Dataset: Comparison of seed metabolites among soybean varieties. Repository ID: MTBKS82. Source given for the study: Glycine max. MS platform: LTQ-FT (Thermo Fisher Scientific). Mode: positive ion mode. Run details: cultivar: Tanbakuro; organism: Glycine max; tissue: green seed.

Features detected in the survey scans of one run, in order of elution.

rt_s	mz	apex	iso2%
3146	583.416	1.4e3	-
3146	600.419	1.3e3	-
3146	1133.793	1.3e3	-
3146	304.641	1.2e3	-
3146	377.032	1.0e3	-
3146	249.206	9.4e2	-
3146	1101.870	8.7e2	-
3149	541.282	1.3e3	-
3149	609.267	1.2e3	-
3149	551.352	1.2e3	-
3149	117.589	9.3e2	-
3149	236.178	8.8e2	-
3149	376.058	7.2e2	-
3152	1118.649	1.6e3	-
3152	1142.661	1.5e3	-
3152	379.031	1.1e3	-
3152	304.634	9.1e2	-
3152	189.015	8.9e2	-
3154	1101.504	9.4e2	-
3157	188.017	1.4e3	-
3157	559.343	1.2e3	-
3160	608.268	1.1e3	-
3160	380.016	8.5e2	-
3162	1123.593	2.5e3	-
3162	810.942	1.0e3	-
3162	609.244	7.9e2	-
3165	872.578	3.7e3	-
3165	1139.700	2.1e3	-
3165	1081.611	1.2e3	-
3165	561.819	1.2e3	-
3167	1102.791	1.9e3	-
3167	1118.598	1.2e3	-
3167	1102.833	1.1e3	-
3170	379.039	4.8e3	-
3170	377.041	2.6e3	-
3170	382.029	1.8e3	-
3170	695.416	1.1e3	-
3170	1132.651	9.3e2	-
3173	376.019	2.9e3	-
3173	376.048	2.0e3	-
3173	885.554	1.1e3	-
3173	380.047	7.5e2	-
3175	1119.782	1.8e3	-
3175	376.052	1.1e3	-
3175	378.006	1.1e3	-
3175	235.190	9.5e2	-
3178	693.430	9.9e2	-
3178	1103.621	9.8e2	-
3178	1125.770	8.7e2	-
3181	380.022	1.9e3	-
3181	873.581	1.4e3	-
3183	117.589	1.3e3	-
3183	1124.821	1.2e3	-
3183	380.013	7.8e2	-
3186	188.017	1.3e3	-
3186	1139.784	1.1e3	-
3186	712.504	9.5e2	-
3186	377.046	7.3e2	-
3188	1119.693	2.8e3	-
3188	188.018	1.1e3	-
3188	1140.572	1.1e3	-
3188	249.206	1.0e3	-
3188	696.437	7.6e2	-
3191	378.016	3.0e3	-
3191	378.029	2.5e3	-
3191	1132.703	1.1e3	-
3191	1083.687	9.0e2	-
3193	1123.591	2.9e3	-
3193	189.015	1.3e3	-
3196	236.184	3.4e3	-
3196	377.041	2.3e3	-
3196	391.284	2.2e3	-
3196	561.820	1.4e3	-
3196	1121.642	1.0e3	-
3196	1119.830	9.9e2	-
3196	117.589	8.1e2	-
3199	559.353	1.1e3	-
3199	1141.621	9.9e2	-
3199	1125.516	7.8e2	-
3201	1102.639	1.7e3	-
3201	1146.756	1.3e3	-
3201	304.635	8.1e2	-
3201	810.329	8.0e2	-
3204	617.515	1.5e3	-
3204	1120.696	1.4e3	-
3204	1140.701	1.4e3	-
3204	665.510	1.1e3	-
3204	562.322	1.0e3	-
3204	1132.830	9.8e2	-
3204	697.472	9.7e2	-
3204	561.831	9.1e2	-
3204	666.560	8.3e2	-
3207	796.594	1.9e3	-
3207	256.263	1.5e3	-
3207	810.375	1.4e3	-
3207	665.496	1.4e3	-
3209	806.383	4.6e3	95
3209	378.025	3.9e3	-
3209	377.022	7.6e2	-
3212	1123.759	3.1e3	-
3212	1101.641	2.2e3	-
3212	873.581	1.2e3	-
3212	1118.552	1.2e3	-
3212	518.420	1.1e3	-
3212	304.640	9.8e2	-
3215	235.176	3.1e3	-
3215	376.024	2.6e3	-
3215	1124.625	1.6e3	-
3215	1101.509	1.0e3	-
3215	378.006	7.6e2	-
3217	462.394	2.1e3	-
3217	609.295	1.9e3	-
3217	1125.561	9.2e2	-
3217	431.341	8.3e2	-
3217	377.047	7.7e2	-
3220	378.039	3.5e3	-
3220	1041.485	1.9e3	-
3220	727.509	1.3e3	-
3220	188.018	1.2e3	-
3220	1133.794	1.0e3	-
3220	1125.773	9.7e2	-
3220	431.359	8.6e2	-
3223	680.480	1.8e3	-
3223	1123.468	9.7e2	-
3225	1494.519	1.9e3	-
3225	380.013	1.0e3	-
3225	562.322	9.6e2	-
3225	609.244	7.3e2	-
3228	377.041	2.8e3	-
3228	897.548	9.7e2	-
3231	378.016	2.8e3	-
3231	1102.793	2.5e3	-
3231	1126.688	2.0e3	-
3231	897.682	1.7e3	-
3231	663.455	1.7e3	-
3231	898.575	1.4e3	-
3231	1125.742	1.2e3	-
3231	1118.598	1.2e3	-
3231	378.051	1.1e3	-
3234	1038.484	3.6e3	-
3234	380.042	1.5e3	-
3234	189.015	1.1e3	-
3236	378.038	3.5e3	-
3236	1139.784	9.8e2	-
3239	283.282	3.3e3	-
3239	899.635	2.7e3	-
3239	376.019	2.5e3	-
3239	1104.706	2.1e3	-
3239	308.001	1.6e3	-
3239	664.458	1.0e3	-
3239	1118.858	1.0e3	-
3241	282.275	1.7e3	-
3241	117.589	9.6e2	-
3241	1123.433	9.3e2	-
3244	282.282	3.5e3	-
3244	944.727	1.8e3	-
3244	1101.831	1.5e3	-
3244	1119.633	1.1e3	-
3244	898.523	9.7e2	-
3244	694.452	8.9e2	-
3244	810.370	8.6e2	-
3244	379.032	8.5e2	-
3244	304.634	8.0e2	-
3246	1040.481	2.8e3	-
3246	694.496	2.0e3	-
3246	1132.708	1.8e3	-
3246	695.482	1.3e3	-
3246	897.660	1.3e3	-
3246	711.497	1.1e3	-
3246	236.180	1.0e3	-
3246	1125.520	7.7e2	-
3249	764.538	3.4e3	-
3249	750.523	1.8e3	-
3249	377.034	7.9e2	-
3249	810.393	7.4e2	-
3251	1039.487	2.0e3	-
3251	695.498	1.8e3	-
3251	897.575	1.4e3	-
3251	1140.742	1.2e3	-
3251	1124.825	8.7e2	-
3251	236.178	7.5e2	-
3256	1102.537	1.6e3	-
3259	727.510	1.3e3	-
3259	810.440	1.2e3	-
3259	1119.556	8.1e2	-
3262	1121.730	1.6e3	-
3262	1103.614	9.1e2	-
3265	710.483	9.3e2	-
3267	898.665	1.1e3	-
3270	583.415	5.3e3	-
3270	593.276	2.6e3	-
3270	810.870	8.0e2	-
3275	756.555	1.5e3	-
3275	304.640	7.7e2	-
3278	714.518	2.6e3	-
3278	377.041	2.6e3	-
3278	1123.592	2.1e3	-
3278	714.484	1.8e3	-
3278	715.574	1.3e3	-
3278	1103.757	1.1e3	-
3278	873.579	1.0e3	-
3278	188.017	9.2e2	-
3278	1119.600	8.9e2	-
3278	1119.654	8.8e2	-
3278	188.013	8.7e2	-
3278	1119.863	7.6e2	-
3281	376.019	2.4e3	102
3281	715.540	1.3e3	-
3281	715.590	7.2e2	-
3284	1132.581	1.1e3	-
3284	792.538	1.0e3	-
3284	566.350	9.0e2	-
3284	1101.872	8.5e2	-
3286	1147.758	1.7e3	-
3286	714.502	1.7e3	-
3286	715.522	1.4e3	-
3286	567.420	1.4e3	-
3286	845.589	1.1e3	-
3286	391.287	8.8e2	-
3289	714.585	1.6e3	-
3289	1489.081	1.4e3	-
3289	607.265	1.2e3	-
3289	710.483	1.2e3	-
3289	613.469	1.1e3	-
3289	1134.798	1.1e3	-
3292	613.458	2.6e3	-
3292	807.582	2.3e3	-
3292	540.612	1.7e3	-
3292	792.522	1.5e3	-
3292	613.431	1.2e3	-
3292	1120.697	1.1e3	-
3292	1101.436	8.1e2	-
3294	699.595	1.4e3	-
3294	614.511	1.2e3	-
3294	792.605	7.3e2	-
3297	1146.756	2.5e3	-
3297	613.470	1.8e3	-
3297	306.742	9.4e2	-
3297	613.446	9.3e2	-
3300	806.578	4.3e3	-
3300	378.030	2.1e3	-
3300	1133.619	9.2e2	-
3300	235.169	7.2e2	-
3303	1132.790	2.9e3	-
3303	654.509	2.0e3	-
3303	613.508	1.9e3	-
3303	1133.661	1.3e3	-
3303	189.015	8.6e2	-
3305	1135.751	2.0e3	-
3305	1383.811	1.0e3	-
3308	378.038	3.4e3	-
3308	378.016	2.6e3	-
3308	1102.832	1.4e3	-
3308	1134.836	9.4e2	-
3311	583.415	4.1e3	-
3311	1102.754	2.5e3	-
3311	117.589	9.8e2	-
3311	775.494	7.9e2	-
3311	1103.627	7.3e2	-
3311	810.460	7.3e2	-
3313	1123.736	3.4e3	-
3313	1123.817	1.4e3	-
3313	1132.872	1.0e3	-
3313	189.015	9.9e2	-
3313	1134.711	9.9e2	-
3316	584.418	3.1e3	-
3316	117.589	9.5e2	-
3316	583.393	7.3e2	-
3319	377.031	7.7e2	-
3322	1124.558	2.2e3	-
3322	1123.473	1.0e3	-
3324	1125.713	1.9e3	-
3324	1133.646	1.2e3	-
3324	609.268	8.2e2	-
3327	379.038	4.1e3	-
3327	1134.794	9.1e2	-
3327	376.054	8.5e2	-
3327	376.009	7.3e2	-
3330	540.946	1.7e3	-
3330	1125.591	1.3e3	-
3330	379.030	9.9e2	-
3330	1125.769	8.9e2	-
3330	740.522	8.7e2	-
3332	711.497	1.1e3	-
3332	1119.666	8.5e2	-
3332	695.418	7.2e2	-
3338	562.322	1.2e3	-
3340	810.373	8.4e2	-
3343	379.038	3.7e3	-
3346	1118.858	1.1e3	-
3346	1134.795	1.0e3	-
3349	1123.555	2.8e3	-
3349	1123.592	2.7e3	-
3349	728.523	1.4e3	-
3349	1124.822	1.3e3	-
3349	188.017	1.2e3	-
3349	1102.643	1.2e3	-
3349	235.187	9.9e2	-
3349	117.589	9.6e2	-
3349	1123.863	8.1e2	-
3351	1124.513	2.1e3	-
3351	1124.761	1.7e3	-
3351	1102.832	8.1e2	-
3351	609.243	7.7e2	-
3354	379.038	4.2e3	-
3354	1104.721	1.2e3	-
3354	1140.570	9.9e2	-
3354	561.841	7.4e2	-
3357	1101.638	2.0e3	-
3357	561.831	1.0e3	-
3357	1141.705	8.7e2	-
3360	1123.509	2.7e3	-
3360	1124.741	2.2e3	-
3360	699.595	9.5e2	-
3360	378.057	7.7e2	-
3362	1118.646	1.3e3	-
3362	188.013	7.2e2	-
3365	378.016	2.6e3	-
3365	117.589	1.0e3	-
3368	236.181	1.0e3	-
3368	712.506	9.4e2	-
3368	378.006	9.0e2	-
3368	1134.836	7.9e2	-
3373	379.038	4.0e3	-
3373	1133.711	3.1e3	-
3373	1133.619	9.3e2	-
3373	810.393	7.3e2	-
3376	1124.597	2.1e3	-
3376	1125.710	2.0e3	-
3376	550.829	1.2e3	-
3376	772.513	1.2e3	-
3376	1133.574	1.0e3	-
3376	1121.731	8.4e2	-
3376	1123.900	8.2e2	-
3380	1133.648	1.0e3	-
3382	378.042	2.2e3	-
3382	1125.743	1.2e3	-
3382	188.018	8.4e2	-
3385	1124.785	1.2e3	-
3388	568.428	4.1e3	-
3388	1103.581	1.1e3	-
3388	378.049	8.5e2	-
3390	551.425	4.5e3	-
3399	1139.700	5.3e3	-
3399	1139.613	5.2e3	-
3399	702.507	3.6e3	-
3399	1133.792	3.0e3	-
3399	469.353	2.5e3	-
3401	738.507	4.3e3	-
3401	1132.655	2.7e3	-
3401	1132.832	2.5e3	-
3401	695.432	2.3e3	-
3404	235.169	1.1e3	-
3406	969.611	4.7e3	-
3408	611.288	1.6e3	-
